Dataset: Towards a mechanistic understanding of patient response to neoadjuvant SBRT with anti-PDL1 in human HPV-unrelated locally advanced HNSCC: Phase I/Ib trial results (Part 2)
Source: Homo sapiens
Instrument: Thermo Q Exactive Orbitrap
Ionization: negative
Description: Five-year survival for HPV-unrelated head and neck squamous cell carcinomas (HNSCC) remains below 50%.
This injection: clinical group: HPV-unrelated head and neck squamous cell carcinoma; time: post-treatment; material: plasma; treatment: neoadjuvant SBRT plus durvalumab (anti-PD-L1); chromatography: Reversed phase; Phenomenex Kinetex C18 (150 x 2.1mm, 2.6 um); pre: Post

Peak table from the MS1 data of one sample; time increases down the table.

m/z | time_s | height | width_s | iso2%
102.063 | 3 | 3.9e3 | 3 | -
93.019 | 5 | 5.7e3 | 9 | -
97.028 | 6 | 7.2e3 | 27 | -
129.018 | 6 | 6.5e3 | 9 | -
116.042 | 6 | 5.8e3 | 6 | -
172.105 | 6 | 4.5e3 | 4 | -
196.072 | 6 | 4.4e3 | 6 | -
348.998 | 6 | 4.3e3 | 4 | -
152.886 | 6 | 4.2e3 | 7 | -
153.091 | 6 | 5.3e3 | 14 | -
190.954 | 7 | 3.4e3 | 4 | -
152.034 | 7 | 4.1e3 | 5 | -
164.010 | 7 | 3.9e3 | 4 | -
109.022 | 7 | 3.9e3 | 8 | -
114.042 | 7 | 3.8e3 | 6 | -
221.067 | 7 | 3.4e3 | 5 | -
124.003 | 8 | 4.6e3 | 5 | -
137.071 | 8 | 4.5e3 | 6 | -
92.013 | 8 | 4.4e3 | 6 | -
314.827 | 8 | 3.4e3 | 3 | -
94.011 | 8 | 4.1e3 | 5 | -
134.046 | 9 | 5.6e3 | 27 | -
203.092 | 9 | 4.6e3 | 7 | -
144.073 | 9 | 3.9e3 | 4 | -
124.058 | 10 | 4.7e3 | 7 | -
201.077 | 10 | 4.2e3 | 9 | -
196.943 | 10 | 5.2e3 | 10 | -
134.023 | 10 | 4.9e3 | 9 | -
203.057 | 10 | 3.8e3 | 9 | -
88.987 | 11 | 3.8e4 | 31 | -
129.018 | 11 | 7.5e3 | 9 | -
138.928 | 11 | 6.7e3 | 26 | -
83.049 | 11 | 5.2e3 | 7 | -
166.923 | 12 | 1.3e4 | 8 | -
178.948 | 12 | 1.1e4 | 5 | -
155.960 | 12 | 6.6e3 | 4 | -
318.929 | 12 | 6.4e3 | 3 | -
200.880 | 12 | 5.6e3 | 5 | -
192.958 | 12 | 5.0e3 | 5 | -
217.002 | 12 | 1.6e5 | 25 | -
136.931 | 12 | 2.4e4 | 23 | -
178.942 | 12 | 2.0e4 | 9 | -
242.943 | 12 | 1.7e4 | 23 | -
256.959 | 12 | 1.5e4 | 24 | -
214.948 | 12 | 1.3e4 | 8 | -
224.938 | 12 | 1.1e4 | 9 | -
192.964 | 12 | 1.0e4 | 5 | -
115.002 | 12 | 1.0e4 | 15 | -
228.964 | 12 | 8.0e3 | 5 | -
206.980 | 12 | 7.4e3 | 9 | -
140.001 | 12 | 6.3e3 | 14 | -
143.035 | 12 | 5.5e3 | 14 | -
180.939 | 12 | 5.2e3 | 22 | -
167.070 | 12 | 5.1e3 | 7 | -
261.941 | 12 | 4.7e3 | 5 | -
204.966 | 12 | 4.7e3 | 8 | -
180.972 | 12 | 4.4e3 | 5 | -
207.967 | 13 | 7.0e3 | 14 | -
150.001 | 13 | 4.9e3 | 4 | -
145.941 | 13 | 4.2e3 | 2 | -
190.928 | 13 | 1.1e4 | 22 | -
204.943 | 13 | 1.0e4 | 20 | -
218.959 | 13 | 1.0e4 | 20 | -
173.056 | 13 | 4.7e3 | 18 | -
130.058 | 14 | 4.9e3 | 9 | -
232.975 | 14 | 9.0e3 | 20 | -
174.969 | 14 | 6.9e3 | 13 | -
106.016 | 14 | 5.3e3 | 15 | -
218.949 | 14 | 5.0e3 | 4 | -
135.038 | 15 | 5.4e3 | 9 | -
142.995 | 15 | 5.1e3 | 21 | -
130.086 | 15 | 4.7e3 | 6 | -
249.978 | 15 | 4.0e3 | 3 | -
195.810 | 15 | 1.4e4 | 7 | -
199.804 | 15 | 1.0e4 | 7 | -
154.050 | 15 | 4.9e3 | 14 | -
149.054 | 15 | 4.5e3 | 5 | -
377.005 | 15 | 4.3e3 | 4 | -
197.807 | 16 | 1.8e4 | 13 | -
153.055 | 16 | 5.4e3 | 17 | -
129.988 | 16 | 5.2e3 | 10 | -
232.921 | 16 | 5.4e3 | 4 | -
235.962 | 16 | 5.0e3 | 5 | -
118.028 | 16 | 4.7e3 | 8 | -
135.066 | 16 | 4.5e3 | 3 | -
154.086 | 16 | 4.4e3 | 6 | -
157.024 | 16 | 4.3e3 | 5 | -
152.034 | 16 | 4.3e3 | 4 | -
131.035 | 17 | 1.5e4 | 13 | -
203.092 | 17 | 5.0e3 | 7 | -
240.981 | 17 | 4.5e3 | 3 | -
148.014 | 17 | 5.3e3 | 8 | -
96.031 | 17 | 5.1e3 | 11 | -
83.049 | 17 | 4.2e3 | 7 | -
131.983 | 18 | 5.1e3 | 5 | -
200.880 | 18 | 3.7e3 | 4 | -
160.953 | 19 | 1.6e4 | 22 | -
188.009 | 19 | 9.3e3 | 17 | -
146.938 | 19 | 8.9e3 | 20 | -
148.949 | 19 | 8.1e3 | 17 | -
207.105 | 19 | 5.6e3 | 4 | -
109.022 | 19 | 4.5e3 | 8 | -
167.070 | 19 | 3.8e3 | 4 | -
102.063 | 19 | 3.7e3 | 6 | -
138.055 | 19 | 4.3e3 | 3 | -
131.035 | 20 | 1.4e4 | 6 | -
79.016 | 20 | 8.5e3 | 19 | -
133.014 | 20 | 6.1e3 | 4 | -
93.019 | 20 | 5.7e3 | 13 | -
106.003 | 20 | 5.6e3 | 15 | -
255.822 | 20 | 4.4e3 | 12 | -
204.966 | 20 | 5.1e3 | 4 | -
130.094 | 20 | 5.0e3 | 5 | -
147.055 | 20 | 4.5e3 | 12 | -
120.953 | 20 | 4.1e3 | 5 | -
116.042 | 21 | 6.2e3 | 14 | -
143.035 | 21 | 4.8e3 | 15 | -
162.019 | 21 | 4.7e3 | 19 | -
130.982 | 21 | 3.7e4 | 18 | -
144.998 | 21 | 2.2e4 | 18 | -
107.925 | 21 | 9.8e3 | 18 | -
203.022 | 21 | 6.9e3 | 17 | -
135.956 | 21 | 3.6e3 | 5 | -
246.886 | 22 | 3.9e3 | 6 | -
196.943 | 22 | 4.1e3 | 4 | -
137.023 | 23 | 9.2e3 | 12 | -
108.923 | 23 | 6.0e3 | 4 | -
158.977 | 23 | 9.7e4 | 18 | -
172.993 | 23 | 9.5e4 | 18 | -
102.987 | 23 | 9.9e3 | 17 | -
119.033 | 23 | 6.3e3 | 11 | -
102.932 | 23 | 5.8e3 | 15 | -
318.929 | 23 | 4.8e3 | 11 | -
192.927 | 24 | 1.4e4 | 7 | -
270.975 | 24 | 6.0e3 | 15 | -
166.025 | 24 | 5.1e3 | 13 | -
150.953 | 24 | 4.1e3 | 11 | -
226.965 | 24 | 5.2e3 | 10 | -
152.034 | 24 | 4.3e3 | 5 | -
157.024 | 24 | 4.2e3 | 7 | -
162.055 | 24 | 3.9e3 | 3 | -
187.009 | 25 | 6.6e4 | 20 | -
201.025 | 25 | 4.6e4 | 19 | -
208.960 | 25 | 1.2e4 | 19 | -
189.006 | 25 | 1.0e4 | 20 | -
222.976 | 25 | 7.0e3 | 16 | -
159.978 | 25 | 1.3e4 | 17 | -
145.014 | 25 | 7.0e3 | 9 | -
240.981 | 25 | 5.2e3 | 7 | -
148.014 | 25 | 4.8e3 | 7 | -
232.921 | 25 | 4.2e3 | 5 | -
130.094 | 25 | 3.6e3 | 5 | -
155.960 | 26 | 4.7e3 | 13 | -
121.014 | 26 | 5.8e3 | 5 | -
142.019 | 26 | 5.3e3 | 7 | -
102.001 | 26 | 4.6e3 | 8 | -
147.963 | 26 | 4.2e3 | 8 | -
144.922 | 27 | 1.4e4 | 32 | -
218.982 | 27 | 9.0e3 | 26 | -
121.941 | 27 | 8.0e3 | 20 | -
165.931 | 27 | 7.2e3 | 18 | -
257.925 | 27 | 6.1e3 | 16 | -
153.913 | 27 | 5.4e3 | 5 | -
203.092 | 27 | 4.7e3 | 8 | -
163.025 | 27 | 4.5e3 | 5 | -
148.938 | 27 | 4.3e3 | 5 | -
131.983 | 28 | 3.9e3 | 4 | -
204.966 | 28 | 5.7e3 | 6 | -
146.996 | 28 | 5.0e3 | 3 | -
130.086 | 28 | 4.0e3 | 6 | -
235.973 | 29 | 6.1e4 | 17 | -
177.967 | 29 | 5.7e4 | 17 | -
151.951 | 29 | 6.0e3 | 12 | -
213.149 | 29 | 4.4e3 | 4 | -
149.936 | 29 | 4.6e4 | 17 | -
220.960 | 29 | 2.9e4 | 16 | -
146.922 | 29 | 2.6e4 | 14 | -
91.930 | 29 | 2.0e4 | 18 | -
192.928 | 29 | 1.9e4 | 7 | -
106.927 | 29 | 1.3e4 | 18 | -
147.920 | 29 | 8.8e3 | 16 | -
194.923 | 29 | 8.4e3 | 14 | -
191.946 | 29 | 5.8e3 | 13 | -
153.922 | 29 | 5.2e3 | 4 | -
139.907 | 29 | 4.4e3 | 9 | -
158.089 | 29 | 3.7e3 | 4 | -
276.919 | 29 | 3.4e3 | 3 | -
221.957 | 30 | 3.6e4 | 17 | -
193.926 | 30 | 3.3e4 | 17 | -
207.941 | 30 | 3.0e4 | 18 | -
243.909 | 30 | 1.4e4 | 14 | -
222.955 | 30 | 1.2e4 | 12 | -
176.969 | 30 | 6.9e3 | 16 | -
190.858 | 30 | 5.2e3 | 4 | -
391.021 | 30 | 4.4e3 | 17 | -
176.959 | 30 | 7.3e3 | 23 | -
167.833 | 30 | 5.7e3 | 13 | -
139.075 | 30 | 5.1e3 | 5 | -
162.954 | 31 | 5.1e3 | 7 | -
154.086 | 31 | 4.3e3 | 4 | -
234.975 | 31 | 6.9e4 | 14 | -
164.926 | 31 | 4.4e4 | 23 | -
160.938 | 31 | 3.9e4 | 14 | -
90.932 | 31 | 3.1e4 | 13 | -
236.971 | 31 | 2.5e4 | 15 | -
163.839 | 31 | 1.9e4 | 13 | -
162.933 | 31 | 1.5e4 | 13 | -
208.939 | 31 | 1.2e4 | 14 | -
148.918 | 31 | 1.2e4 | 14 | -
89.924 | 31 | 1.0e4 | 8 | -
118.927 | 31 | 8.7e3 | 5 | -
92.928 | 31 | 8.5e3 | 12 | -
140.001 | 31 | 5.6e3 | 11 | -
123.007 | 31 | 5.5e3 | 5 | -
346.494 | 32 | 1.2e5 | 2 | -
324.499 | 32 | 1.0e5 | 2 | -
324.998 | 32 | 7.5e4 | 2 | -
280.526 | 32 | 4.7e4 | 2 | -
280.027 | 32 | 3.5e4 | 2 | -
281.534 | 32 | 3.0e4 | 2 | -
345.995 | 32 | 1.3e5 | 3 | -
160.934 | 32 | 2.0e4 | 3 | -
171.498 | 33 | 1.1e5 | 2 | -
697.011 | 33 | 8.5e4 | 2 | -
268.081 | 33 | 1.7e5 | 2 | -
252.067 | 33 | 1.1e5 | 2 | -
272.049 | 33 | 8.7e4 | 1 | -
290.076 | 33 | 8.2e4 | 1 | -
260.011 | 34 | 1.8e5 | 5 | -
969.131 | 34 | 1.7e5 | 4 | -
449.152 | 34 | 1.4e5 | 2 | -
303.002 | 34 | 1.1e5 | 2 | -
627.090 | 34 | 1.1e5 | 2 | -
304.000 | 34 | 1.1e5 | 2 | -
503.035 | 34 | 1.0e5 | 2 | -
258.005 | 34 | 7.9e4 | 2 | -
99.990 | 34 | 7.9e4 | 3 | -
230.982 | 34 | 6.1e4 | 2 | -
264.952 | 34 | 1.3e5 | 3 | -
953.160 | 34 | 1.3e5 | 4 | -
158.938 | 34 | 1.1e5 | 2 | -
152.045 | 34 | 6.8e4 | 2 | -
625.114 | 35 | 1.1e5 | 4 | -
173.092 | 35 | 1.7e5 | 3 | -
915.216 | 35 | 1.7e5 | 3 | -
94.039 | 35 | 1.4e5 | 2 | -
101.548 | 35 | 1.3e5 | 2 | -
311.020 | 35 | 9.9e4 | 4 | -
129.066 | 36 | 1.8e5 | 2 | -
174.979 | 36 | 1.5e5 | 2 | -
244.001 | 36 | 1.1e5 | 3 | -
216.990 | 36 | 1.1e5 | 2 | -
201.979 | 36 | 1.1e5 | 3 | -
477.076 | 36 | 9.1e4 | 2 | -
77.296 | 36 | 9.1e4 | 3 | -
72.896 | 36 | 7.8e4 | 3 | -
255.047 | 36 | 1.8e5 | 3 | -
283.043 | 36 | 1.8e5 | 3 | -
239.034 | 36 | 1.8e5 | 2 | -
224.065 | 36 | 1.7e5 | 1 | -
214.003 | 36 | 1.6e5 | 4 | -
627.112 | 36 | 1.6e5 | 3 | -
130.031 | 36 | 1.5e5 | 3 | -
240.990 | 36 | 1.4e5 | 3 | -
957.150 | 36 | 1.3e5 | 2 | -
98.963 | 36 | 1.3e5 | 2 | -
140.001 | 36 | 1.3e5 | 2 | -
211.987 | 36 | 1.3e5 | 2 | -
97.958 | 36 | 1.2e5 | 2 | -
663.061 | 36 | 1.2e5 | 3 | -
168.968 | 36 | 1.2e5 | 3 | -
259.013 | 36 | 1.1e5 | 4 | -
348.105 | 36 | 1.1e5 | 4 | -
87.030 | 36 | 1.1e5 | 2 | -
217.015 | 36 | 1.1e5 | 3 | -
125.985 | 36 | 1.0e5 | 3 | -
97.966 | 36 | 1.0e5 | 3 | -
141.981 | 36 | 9.8e4 | 3 | -
361.020 | 36 | 1.6e5 | 4 | -
651.077 | 36 | 1.6e5 | 2 | -
172.008 | 36 | 1.6e5 | 2 | -
141.066 | 36 | 1.5e5 | 4 | -
240.036 | 36 | 1.4e5 | 2 | -
855.205 | 36 | 1.2e5 | 1 | -
176.001 | 36 | 1.0e5 | 4 | -
227.983 | 36 | 9.1e4 | 3 | -
107.029 | 36 | 1.7e5 | 2 | -
216.064 | 36 | 1.4e5 | 3 | -
197.055 | 36 | 1.1e5 | 2 | -
152.045 | 36 | 1.1e5 | 4 | -
107.024 | 37 | 1.6e5 | 6 | -
521.056 | 37 | 1.5e5 | 1 | -
153.867 | 37 | 1.5e5 | 2 | -
462.068 | 37 | 1.5e5 | 1 | -
140.045 | 37 | 8.8e4 | 4 | -
200.836 | 37 | 5.5e4 | 1 | -
160.061 | 37 | 1.8e5 | 2 | -
112.039 | 37 | 1.5e5 | 1 | -
321.966 | 37 | 1.1e5 | 1 | -
220.887 | 37 | 8.1e4 | 4 | -
308.098 | 38 | 1.1e5 | 3 | -
160.841 | 38 | 9.1e4 | 1 | -
381.968 | 38 | 7.2e4 | 1 | -
138.920 | 38 | 6.5e4 | 1 | -
123.019 | 38 | 8.0e4 | 3 | -
234.868 | 38 | 1.7e5 | 1 | -
236.865 | 38 | 1.3e5 | 1 | -
173.103 | 38 | 1.2e5 | 15 | -
96.008 | 39 | 1.3e5 | 5 | -
260.977 | 39 | 1.3e5 | 2 | -
100.003 | 39 | 9.4e4 | 4 | -
134.035 | 39 | 9.0e4 | 4 | -
102.018 | 39 | 7.6e4 | 5 | -
416.953 | 39 | 1.8e5 | 1 | -
512.972 | 39 | 1.8e5 | 1 | -
186.956 | 39 | 1.7e5 | 1 | -
526.987 | 39 | 1.6e5 | 1 | -
164.956 | 39 | 1.5e5 | 2 | -
297.036 | 39 | 1.5e5 | 1 | -
187.000 | 39 | 1.3e5 | 1 | -
432.927 | 39 | 1.2e5 | 2 | -
254.044 | 39 | 1.1e5 | 1 | -
366.937 | 39 | 1.0e5 | 2 | -
446.981 | 39 | 9.8e4 | 1 | -
174.087 | 39 | 9.5e4 | 1 | -
350.924 | 39 | 9.2e4 | 3 | -
336.947 | 39 | 9.0e4 | 1 | -
187.022 | 39 | 5.6e4 | 1 | -
460.959 | 40 | 1.9e5 | 1 | -
222.061 | 40 | 1.8e5 | 1 | -
252.046 | 40 | 1.7e5 | 2 | -
293.049 | 40 | 1.7e5 | 2 | -
247.043 | 40 | 1.7e5 | 1 | -
320.034 | 40 | 1.6e5 | 1 | -
389.068 | 40 | 1.5e5 | 2 | -
309.068 | 40 | 1.4e5 | 1 | -
107.034 | 40 | 1.4e5 | 1 | -
295.052 | 40 | 1.3e5 | 1 | -
528.946 | 40 | 1.3e5 | 2 | -
271.007 | 40 | 1.2e5 | 1 | -
298.950 | 40 | 1.2e5 | 1 | -
220.118 | 40 | 1.2e5 | 1 | -
142.011 | 40 | 1.2e5 | 1 | -
99.044 | 40 | 1.1e5 | 2 | -
172.022 | 40 | 1.1e5 | 1 | -
298.807 | 40 | 1.0e5 | 3 | -
343.062 | 40 | 9.9e4 | 1 | -
419.057 | 40 | 9.2e4 | 2 | -
357.029 | 40 | 8.3e4 | 2 | -
633.035 | 40 | 8.0e4 | 5 | -
137.034 | 40 | 6.5e4 | 5 | -
286.997 | 40 | 6.4e4 | 3 | -
402.037 | 40 | 6.3e4 | 2 | -
120.011 | 40 | 1.4e5 | 2 | -
139.000 | 40 | 1.2e5 | 2 | -
151.060 | 40 | 1.2e5 | 1 | -
142.050 | 40 | 7.7e4 | 2 | -
163.060 | 41 | 1.4e5 | 1 | -
165.004 | 41 | 1.3e5 | 2 | -
416.053 | 41 | 1.1e5 | 2 | -
183.027 | 41 | 1.0e5 | 2 | -
344.074 | 41 | 8.9e4 | 2 | -
236.065 | 41 | 8.4e4 | 2 | -
390.982 | 41 | 7.3e4 | 5 | -
432.027 | 41 | 5.1e4 | 3 | -
715.038 | 41 | 3.7e4 | 4 | -
100.039 | 41 | 5.8e4 | 9 | -
605.004 | 42 | 1.9e5 | 5 | -
619.020 | 42 | 1.9e5 | 5 | -
418.974 | 42 | 1.8e5 | 6 | -
336.971 | 42 | 1.6e5 | 6 | -
716.997 | 42 | 1.3e5 | 5 | -
650.968 | 42 | 1.2e5 | 5 | -
649.009 | 42 | 1.1e5 | 5 | -
701.023 | 42 | 8.6e4 | 5 | -
100.932 | 42 | 7.1e4 | 4 | -
285.086 | 42 | 6.7e4 | 3 | -
293.012 | 42 | 5.7e4 | 6 | -
147.044 | 42 | 5.4e4 | 1 | -
376.966 | 42 | 4.6e4 | 6 | -
584.938 | 42 | 4.2e4 | 4 | -
166.007 | 42 | 4.0e4 | 4 | -
800.959 | 42 | 3.9e4 | 4 | -
143.978 | 42 | 3.7e4 | 5 | -
221.121 | 42 | 3.6e4 | 6 | -
799.000 | 42 | 3.4e4 | 4 | -
746.986 | 42 | 3.0e4 | 2 | -
486.961 | 42 | 1.8e5 | 5 | -
554.949 | 42 | 1.6e5 | 5 | -
158.988 | 42 | 1.6e5 | 7 | -
568.965 | 42 | 1.6e5 | 5 | -
390.943 | 42 | 1.6e5 | 5 | -
472.946 | 42 | 1.4e5 | 5 | -
636.952 | 42 | 1.4e5 | 4 | -
702.981 | 42 | 1.4e5 | 4 | -
688.966 | 42 | 1.3e5 | 5 | -
500.977 | 42 | 1.3e5 | 5 | -
322.955 | 42 | 1.1e5 | 6 | -
718.955 | 42 | 1.1e5 | 4 | -
687.007 | 42 | 9.8e4 | 5 | -
